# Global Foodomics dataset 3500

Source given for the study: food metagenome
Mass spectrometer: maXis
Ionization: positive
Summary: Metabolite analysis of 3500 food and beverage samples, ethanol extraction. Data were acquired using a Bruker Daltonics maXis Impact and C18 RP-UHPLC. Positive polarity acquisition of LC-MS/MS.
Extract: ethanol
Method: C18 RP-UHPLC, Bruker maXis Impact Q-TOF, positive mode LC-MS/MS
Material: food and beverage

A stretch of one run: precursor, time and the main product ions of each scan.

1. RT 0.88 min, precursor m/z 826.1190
- 146.0596	36
- 188.0701	350
- 189.0732	26
- 190.0755	21
- 203.0515	31
- 203.1381	35
- 205.0964	187
- 206.1001	23
- 540.0049	22
- 622.0291	999
- 623.0328	172
- 644.0118	23

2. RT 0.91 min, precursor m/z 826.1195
- 146.0597	23
- 188.0701	245
- 189.0732	28
- 205.0968	113
- 206.1016	25
- 622.0286	999
- 623.0323	138

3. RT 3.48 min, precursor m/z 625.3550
- 286.1762	35
- 393.9688	39
- 415.9738	27
- 455.9900	28
- 475.9936	45
- 477.9890	53
- 540.0070	137
- 541.0075	25
- 558.0156	52
- 622.0289	999
- 623.0317	251
- 625.3569	21

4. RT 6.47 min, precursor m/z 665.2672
- 286.9905	999
- 287.9898	47
- 305.0007	141
- 485.2098	84
- 665.2685	557

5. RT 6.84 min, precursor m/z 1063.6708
- 104.1072	384
- 105.1113	66
- 184.0730	226
- 483.2475	500
- 484.2503	151
- 502.3276	59
- 507.2444	52
- 520.3405	666
- 521.3440	228
- 522.3469	52
- 542.3235	999
- 543.3238	277
- 544.3408	518
- 545.3434	210
- 546.3506	32
- 566.3234	108
- 623.4590	29
- 1061.6490	165
- 1063.6687	155

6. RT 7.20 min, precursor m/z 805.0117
- 86.0955	23
- 104.1064	418
- 105.1118	25
- 146.9825	48
- 184.0722	74
- 339.2863	56
- 443.2455	29
- 444.2601	37
- 485.2639	871
- 486.2665	186
- 487.2726	77
- 503.3247	29
- 504.3517	45
- 522.3513	56
- 541.3322	106
- 541.8305	56
- 544.3367	999
- 545.3389	314
- 546.3386	30
- 802.0017	56
- 802.5035	47

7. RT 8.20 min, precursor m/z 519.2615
- 184.0740	226
- 519.2599	999

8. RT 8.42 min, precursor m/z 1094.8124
- 86.0962	28
- 146.9805	59
- 279.2663	40
- 353.2607	27
- 373.2121	40
- 374.2058	23
- 561.5210	41
- 707.4971	326
- 708.5029	135
- 709.4905	25
- 766.5740	999
- 767.5751	392
- 768.5766	90

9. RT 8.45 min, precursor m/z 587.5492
- 587.5472	999

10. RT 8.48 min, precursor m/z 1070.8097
- 146.9820	78
- 279.2702	26
- 349.2080	20
- 561.5275	25
- 707.4975	339
- 708.5049	148
- 709.5077	39
- 766.5740	999
- 767.5764	467
- 768.5821	110

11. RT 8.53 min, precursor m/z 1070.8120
- 146.9805	99
- 561.5256	25
- 583.5109	20
- 707.4999	310
- 708.5062	129
- 709.5119	28
- 766.5728	999
- 767.5766	432
- 768.5778	123
- 769.5908	33
- 792.5867	85
- 793.6086	25
- 1068.7953	32

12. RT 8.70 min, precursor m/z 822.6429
- 124.9974	32
- 146.9824	84
- 184.0730	999
- 185.0769	54
- 186.0779	32
- 279.2697	41
- 707.4941	177
- 708.5060	54
- 759.5334	35
- 760.5369	51
- 766.5779	257
- 767.5837	130
- 819.6048	72
- 820.6176	54
- 822.6328	72

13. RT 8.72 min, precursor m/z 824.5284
- 146.9810	73
- 184.0727	999
- 185.0758	83
- 561.5231	60
- 707.4962	237
- 708.5068	98
- 766.5761	227
- 767.5771	155
- 822.6408	69

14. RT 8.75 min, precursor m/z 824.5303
- 146.9816	74
- 184.0728	999
- 185.0763	62
- 279.2683	34
- 583.5092	36
- 707.5023	212
- 708.5059	91
- 709.5045	32
- 766.5733	241
- 767.5817	154
- 822.6349	109

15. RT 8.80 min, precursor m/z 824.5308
- 86.0938	31
- 146.9827	168
- 184.0726	999
- 185.0758	46
- 279.2641	44
- 707.4984	177
- 708.5066	90
- 709.5145	38
- 766.5707	388
- 767.5816	120
- 768.5791	49
- 822.6307	55

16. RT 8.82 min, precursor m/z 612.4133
- 612.4139	999

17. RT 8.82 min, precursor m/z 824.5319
- 146.9839	70
- 184.0727	999
- 185.0773	54
- 561.5318	32
- 707.5004	214
- 708.4979	73
- 766.5694	292
- 767.5739	240
- 768.5812	53
- 822.6429	97

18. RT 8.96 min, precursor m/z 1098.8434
- 146.9809	77
- 707.4952	312
- 708.5006	152
- 764.5605	25
- 766.5733	999
- 767.5741	477
- 768.5770	120

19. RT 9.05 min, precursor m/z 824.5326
- 124.9996	27
- 146.9802	112
- 184.0725	999
- 185.0755	86
- 246.0854	26
- 279.2699	43
- 562.5252	25
- 707.4965	201
- 708.5016	76
- 766.5718	345
- 767.5739	175
- 768.5867	42
- 821.6018	24
- 822.6346	87

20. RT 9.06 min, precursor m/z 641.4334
- 641.4363	999

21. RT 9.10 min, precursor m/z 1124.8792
- 146.9817	74
- 184.0711	42
- 707.4971	266
- 708.4984	144
- 709.5104	27
- 766.5724	999
- 767.5731	355
- 768.5768	104

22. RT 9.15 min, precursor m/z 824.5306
- 146.9808	85
- 184.0728	999
- 185.0769	31
- 279.2729	34
- 561.5309	31
- 707.4971	197
- 708.5020	104
- 709.5043	37
- 766.5722	317
- 767.5784	150
- 768.5696	43
- 822.6337	79

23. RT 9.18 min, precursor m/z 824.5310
- 81.0706	26
- 125.0010	44
- 146.9801	103
- 184.0731	999
- 185.0747	43
- 561.5266	35
- 707.4977	138
- 708.5054	80
- 766.5740	299
- 767.5739	104
- 768.5781	24
- 820.6451	29
- 822.6288	82

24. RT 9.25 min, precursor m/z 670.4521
- 200.9542	45
- 670.4541	999

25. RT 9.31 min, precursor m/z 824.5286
- 146.9829	50
- 184.0425	22
- 184.0735	999
- 185.0767	58
- 389.3014	22
- 707.5016	134
- 708.5049	49
- 709.4992	23
- 766.5731	204
- 767.5785	117
- 768.5832	36
- 822.6325	45
- 824.5328	24

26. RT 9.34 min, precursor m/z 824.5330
- 86.0957	28
- 124.9972	23
- 146.9803	112
- 184.0725	999
- 185.0779	60
- 561.5223	23
- 707.4995	196
- 708.5059	90
- 709.5021	34
- 766.5723	306
- 767.5772	185
- 768.5803	54
- 822.6367	82

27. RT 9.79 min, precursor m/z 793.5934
- 86.0969	29
- 124.9999	33
- 146.9817	109
- 184.0729	999
- 185.0776	52
- 587.5336	26
- 605.5551	74
- 606.5497	71
- 607.5532	35
- 733.5142	163
- 734.5176	59
- 735.5285	22
- 793.5958	50

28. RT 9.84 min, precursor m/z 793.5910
- 146.9810	102
- 184.0733	999
- 185.0747	66
- 186.0778	22
- 587.5434	29
- 605.5492	84
- 606.5593	54
- 733.5126	146
- 734.5109	48
- 735.5275	31
- 793.5897	70

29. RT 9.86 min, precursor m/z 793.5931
- 86.0952	21
- 146.9799	115
- 184.0727	999
- 185.0767	47
- 587.5458	33
- 605.5525	71
- 606.5518	41
- 733.5126	174
- 734.5164	77
- 735.5224	31
- 793.5934	67

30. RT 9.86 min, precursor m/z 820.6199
- 86.0964	39
- 125.0001	37
- 146.9817	79
- 184.0722	999
- 185.0764	179
- 613.5613	26
- 635.5427	25
- 759.5292	115
- 760.5357	40
- 766.5740	42
- 767.5750	24
- 818.5995	75
- 820.6295	49

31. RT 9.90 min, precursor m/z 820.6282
- 124.9972	46
- 146.9810	59
- 184.0724	999
- 185.0762	153
- 186.0778	28
- 613.5526	24
- 633.5837	23
- 635.5334	30
- 759.5315	128
- 760.5357	84
- 761.5379	34
- 766.5721	59
- 767.5751	23
- 817.6996	23
- 818.5995	126

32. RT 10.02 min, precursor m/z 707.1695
- 184.0724	37
- 353.2718	53
- 707.1694	999

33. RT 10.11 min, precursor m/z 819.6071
- 86.0965	27
- 146.9806	57
- 184.0727	999
- 185.0760	87
- 613.5594	32
- 635.5391	41
- 636.5414	26
- 759.5327	187
- 760.5329	93
- 761.5354	30
- 819.6030	67

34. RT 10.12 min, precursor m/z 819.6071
- 86.0957	23
- 124.9989	52
- 146.9799	83
- 184.0727	999
- 185.0752	113
- 186.0779	25
- 613.5567	47
- 635.5361	49
- 636.5402	28
- 759.5295	179
- 760.5345	98
- 761.5317	23
- 819.6035	64

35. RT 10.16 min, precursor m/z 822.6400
- 86.0952	24
- 125.0013	26
- 146.9798	70
- 184.0729	999
- 185.0757	65
- 216.9253	20
- 613.5552	29
- 614.5640	48
- 635.5336	32
- 636.5422	53
- 707.5017	26
- 759.5331	104
- 760.5322	243
- 761.5366	69
- 762.5325	29
- 766.5691	39
- 767.5903	25
- 818.6079	56
- 819.6098	134
- 820.6200	117
- 822.6371	42

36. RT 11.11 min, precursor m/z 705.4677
- 158.9630	49
- 216.9208	102
- 226.9498	141
- 637.4821	999
- 638.4875	263
- 639.4890	112

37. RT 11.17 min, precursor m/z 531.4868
- 90.9769	90
- 158.9644	99
- 200.9473	36
- 226.9513	108
- 531.4875	999

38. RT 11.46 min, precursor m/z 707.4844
- 90.9765	22
- 325.2088	26
- 639.4963	999
- 640.4995	462
- 641.5029	103

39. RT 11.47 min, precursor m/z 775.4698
- 184.0720	46
- 639.4961	999
- 640.5012	419
- 641.4977	108
- 773.4075	30

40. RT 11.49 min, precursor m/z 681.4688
- 311.2576	51
- 333.2444	51
- 613.4801	999
- 614.4810	311
- 615.4906	109

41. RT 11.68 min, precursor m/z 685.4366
- 317.8759	6
- 685.4360	999

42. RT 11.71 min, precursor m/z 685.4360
- 685.4361	999

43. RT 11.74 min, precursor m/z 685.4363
- 685.4366	999

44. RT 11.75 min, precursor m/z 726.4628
- 685.4366	999
- 686.4390	502
- 687.4418	101

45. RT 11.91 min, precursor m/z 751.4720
- 90.9762	37
- 158.9630	26
- 615.4960	999
- 615.5750	30
- 616.5021	442
- 617.5048	106

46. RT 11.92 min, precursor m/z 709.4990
- 200.9489	30
- 216.9218	34
- 641.5114	999
- 642.5163	493
- 643.5192	112
- 705.7925	46
- 706.1361	55
- 706.4629	45

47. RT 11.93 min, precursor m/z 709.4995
- 641.5123	999
- 642.5147	470
- 643.5220	129
- 705.7994	51
- 706.1360	28
- 706.4669	50
- 707.1718	23
- 707.4878	24

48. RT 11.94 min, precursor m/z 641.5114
- 311.3032	38
- 641.5112	999

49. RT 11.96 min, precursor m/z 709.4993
- 641.5118	999
- 642.5156	460
- 643.5204	102
- 705.8001	27
- 706.4713	30

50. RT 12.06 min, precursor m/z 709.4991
- 90.9758	22
- 641.5114	999
- 642.5146	355
- 643.5153	102
- 705.8058	30
- 706.1396	34
- 706.4704	20

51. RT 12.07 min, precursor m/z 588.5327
- 587.4312	26
- 587.5507	261
- 588.5335	999

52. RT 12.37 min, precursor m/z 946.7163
- 597.4909	47
- 621.4858	74
- 877.7281	999
- 878.7288	515
- 879.7288	158
- 881.7526	49

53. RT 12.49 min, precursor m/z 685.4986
- 90.9778	44
- 617.5131	999
- 618.5138	504
- 619.5219	94

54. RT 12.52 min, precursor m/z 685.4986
- 90.9782	29
- 617.5112	999
- 618.5152	369
- 619.5158	112

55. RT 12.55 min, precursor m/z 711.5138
- 643.5255	999
- 644.5319	468
- 645.5342	141

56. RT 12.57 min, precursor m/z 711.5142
- 90.9766	45
- 327.2264	30
- 643.5278	999
- 644.5317	455
- 645.5378	112
- 646.5364	30
- 709.1757	34

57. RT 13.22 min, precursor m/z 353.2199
- 124.0851	129
- 148.0853	381
- 189.1111	46
- 230.1394	999
- 231.1424	112
- 254.1436	44
